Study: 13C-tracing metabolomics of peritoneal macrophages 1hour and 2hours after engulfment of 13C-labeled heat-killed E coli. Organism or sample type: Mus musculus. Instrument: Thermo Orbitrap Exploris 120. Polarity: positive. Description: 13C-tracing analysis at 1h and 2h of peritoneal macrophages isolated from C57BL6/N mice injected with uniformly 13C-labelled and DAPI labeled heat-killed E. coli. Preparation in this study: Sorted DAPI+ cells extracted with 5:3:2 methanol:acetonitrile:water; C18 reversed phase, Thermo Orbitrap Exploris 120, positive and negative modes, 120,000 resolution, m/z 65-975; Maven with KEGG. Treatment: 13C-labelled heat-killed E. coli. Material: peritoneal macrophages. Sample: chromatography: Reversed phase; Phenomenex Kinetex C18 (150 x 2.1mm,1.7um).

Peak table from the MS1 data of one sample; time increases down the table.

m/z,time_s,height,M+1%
89.008,171,7.2e4,-
120.026,171,6.9e4,-
98.014,171,5.3e4,-
91.505,171,1.6e5,-
188.979,171,8.7e4,-
788.520,171,5.4e4,-
132.531,171,3.7e5,-
265.253,171,2.8e5,13
383.367,171,1.3e5,-
312.362,171,9.0e4,-
534.447,171,8.6e4,-
480.345,171,8.6e4,-
247.242,171,7.4e4,-
369.384,171,5.9e4,-
131.534,172,9.4e5,-
139.988,172,4.9e5,-
226.012,172,1.2e5,-
207.018,172,3.0e5,-
753.054,172,5.4e4,-
80.037,172,1.4e5,-
406.840,172,5.4e4,-
79.029,173,8.2e4,-
87.092,173,9.6e5,-
126.103,173,9.2e5,-
167.129,173,4.0e5,-
113.107,173,3.0e5,-
181.145,173,2.1e5,-
179.129,173,1.9e5,-
150.103,173,1.9e5,-
109.076,173,1.9e5,-
114.103,173,1.8e5,-
125.107,173,1.5e5,-
70.065,173,9.8e4,-
123.092,173,6.9e4,-
127.087,173,6.8e4,-
182.140,173,6.4e4,-
180.149,173,6.2e4,-
218.140,173,5.9e4,-
356.262,173,1.3e5,-
86.060,173,6.4e4,-
